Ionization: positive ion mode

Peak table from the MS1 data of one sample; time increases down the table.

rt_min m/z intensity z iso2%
17.26 675.613 8.7e1 - -
17.26 395.328 8.3e1 - -
17.26 406.325 6.9e1 - -
17.26 688.502 5.7e1 - -
17.26 870.670 4.6e1 - -
17.26 442.418 4.5e1 - -
17.27 613.505 1.2e2 - -
17.27 420.326 9.5e1 - -
17.27 720.697 5.8e1 - -
17.27 352.295 5.7e1 - -
17.27 528.535 5.5e1 - -
17.27 575.387 5.2e1 - -
17.27 744.703 4.1e1 - -
17.28 503.410 1.4e2 - -
17.28 626.537 1.3e2 - -
17.28 491.415 1.2e2 - -
17.28 366.314 1.2e2 - -
17.28 490.420 1.1e2 - -
17.28 685.574 9.3e1 - -
17.28 498.491 8.7e1 1 -
17.28 514.421 7.5e1 - -
17.28 713.598 7.4e1 - -
17.28 702.677 6.5e1 - -
17.28 412.372 5.2e1 - -
17.28 442.429 5.2e1 - -
17.28 291.251 5.2e1 - -
17.28 182.189 4.1e1 - -
17.28 635.606 9.8e1 - -
17.28 470.459 9.3e1 - -
17.28 541.425 6.5e1 - -
17.28 683.583 6.5e1 - -
17.28 336.288 4.5e1 - -
17.29 601.504 1.4e2 - -
17.29 467.415 1.0e2 - -
17.29 439.386 9.8e1 - -
17.29 437.371 9.5e1 - -
17.29 399.304 8.4e1 - -
17.29 659.499 8.4e1 - -
17.29 425.375 6.0e1 - -
17.29 745.541 5.2e1 - -
17.29 610.174 5.1e1 - -
17.30 674.631 1.4e2 - -
17.30 505.425 1.3e2 - -
17.30 641.530 1.0e2 - -
17.30 462.392 9.6e1 - -
17.30 651.635 7.8e1 - -
17.30 435.354 7.3e1 - -
17.30 570.586 5.7e1 - -
17.30 513.507 5.2e1 - -
17.31 523.483 1.4e2 - -
17.31 577.518 1.4e2 - -
17.31 561.492 1.3e2 - -
17.31 633.575 1.3e2 - -
17.31 493.426 1.3e2 - -
17.31 481.428 1.2e2 - -
17.31 516.434 1.2e2 - -
17.31 599.490 1.2e2 - -
17.31 273.165 1.1e2 - -
17.31 415.289 1.1e2 - -
17.31 625.526 9.4e1 - -
17.31 661.620 9.0e1 - -
17.31 718.673 8.1e1 - -
17.31 731.655 5.7e1 - -
17.31 403.288 4.5e1 - -
17.31 377.303 4.5e1 - -
17.32 512.400 1.4e2 - -
17.32 609.592 1.3e2 - -
17.32 631.560 1.3e2 - -
17.32 557.446 1.3e2 - -
17.32 703.528 9.9e1 - -
17.32 712.624 9.2e1 - -
17.32 448.378 8.5e1 - -
17.32 500.396 7.7e1 - -
17.32 409.348 6.4e1 - -
17.32 644.462 5.7e1 - -
17.32 701.192 5.6e1 - -
17.32 398.362 5.3e1 - -
17.33 612.509 1.3e2 - -
17.33 629.534 1.2e2 - -
17.33 654.578 1.1e2 - -
17.33 429.308 9.4e1 - -
17.33 624.509 9.2e1 - -
17.33 420.332 8.1e1 - -
17.33 471.357 6.8e1 - -
17.33 953.640 5.6e1 - -
17.33 680.681 5.5e1 - -
17.33 384.337 3.9e1 - -
17.33 588.385 3.4e1 - -
17.34 684.589 1.3e2 - -
17.34 419.317 1.4e2 - -
17.34 584.481 1.3e2 - -
17.34 531.442 1.2e2 - -
17.34 688.510 9.9e1 - -
17.34 673.599 7.9e1 - -
17.34 555.550 7.4e1 - -
17.34 583.585 7.2e1 - -
17.34 435.361 7.0e1 - -
17.34 948.688 6.8e1 - -
17.34 761.559 5.1e1 - -
17.34 458.350 4.3e1 - -
17.34 427.387 4.2e1 - -
17.35 521.465 1.4e2 - -
17.35 612.151 8.5e1 - -
17.35 716.666 7.4e1 - -
17.35 417.308 6.6e1 - -
17.35 787.613 4.8e1 - -
17.36 652.639 1.2e2 - -
17.36 909.625 1.0e2 - -
17.36 541.429 7.5e1 - -
17.36 693.481 7.4e1 - -
17.36 610.168 5.9e1 - -
17.36 402.281 5.4e1 - -
17.36 810.676 4.2e1 - -
17.37 904.657 1.3e2 - -
17.37 746.549 9.8e1 - -
17.37 905.675 7.1e1 - -
17.37 687.642 4.4e1 - -
17.37 432.340 4.4e1 - -
17.38 567.538 1.4e2 - -
17.38 553.524 1.2e2 - -
17.38 599.499 1.2e2 - -
17.38 498.484 9.6e1 - -
17.38 865.597 9.5e1 - -
17.38 726.625 7.7e1 - -
17.38 395.324 7.4e1 - -
17.38 409.340 6.7e1 - -
17.38 998.252 5.6e1 1 76
17.38 862.640 5.5e1 - -
17.39 674.624 1.4e2 - -
17.39 670.583 1.3e2 - -
17.39 335.272 1.2e2 - -
17.39 407.325 1.1e2 - -
17.39 516.433 1.1e2 - -
17.39 439.383 9.5e1 - -
17.39 499.382 9.0e1 - -
17.39 661.619 8.5e1 - -
17.39 511.383 6.1e1 - -
17.39 874.650 5.9e1 - -
17.39 428.406 4.3e1 - -
17.39 533.463 1.4e2 - -
17.39 629.534 1.1e2 - -
17.39 487.376 1.1e2 - -
17.39 380.320 9.7e1 - -
17.39 394.333 8.6e1 - -
17.39 822.589 7.7e1 - -
17.39 567.428 6.5e1 - -
17.39 736.630 6.3e1 - -
17.39 584.592 5.3e1 - -
17.40 529.420 1.4e2 - -
17.40 821.569 1.1e2 - -
17.40 474.384 8.3e1 - -
17.40 486.383 7.4e1 - -
17.40 338.333 7.4e1 - -
17.40 409.345 6.8e1 - -
17.40 866.607 6.7e1 - -
17.40 556.566 5.4e1 - -
17.40 720.703 5.2e1 - -
17.40 291.246 4.3e1 - -
17.41 726.611 9.2e1 - -
17.41 431.320 7.2e1 - -
17.41 471.346 5.7e1 - -
17.41 755.627 5.7e1 - -
17.41 472.376 5.6e1 - -
17.41 442.426 5.5e1 - -
17.41 679.665 5.4e1 - -
17.41 831.635 4.4e1 - -
17.42 832.210 7.7e1 - -
17.42 597.593 7.4e1 - -
17.42 434.363 5.8e1 - -
17.42 610.176 5.0e1 - -
17.42 750.500 4.6e1 - -
17.42 398.352 4.6e1 - -
17.42 575.389 4.4e1 - -
17.42 229.138 4.3e1 - -
17.43 451.384 1.2e2 - -
17.43 680.653 1.1e2 - -
17.43 559.474 1.1e2 - -
17.43 655.563 7.7e1 - -
17.43 569.564 7.1e1 - -
17.43 418.317 5.1e1 - -
17.44 575.507 1.3e2 - -
17.44 491.422 1.1e2 - -
17.44 623.606 1.1e2 - -
17.44 690.655 1.1e2 - -
17.44 489.391 1.1e2 - -
17.44 651.629 9.7e1 - -
17.44 540.424 6.9e1 - -
17.44 625.629 5.9e1 - -
17.45 424.364 1.3e2 - -
17.45 539.514 1.2e2 - -
17.45 561.486 1.2e2 - -
17.45 671.565 1.0e2 - -
17.45 837.557 6.5e1 - -
17.45 833.209 6.3e1 - -
17.45 426.388 6.1e1 - -
17.45 633.585 1.3e2 - -
17.45 581.562 1.3e2 - -
17.45 585.475 1.2e2 - -
17.45 813.470 1.2e2 - -
17.45 619.578 1.1e2 - -
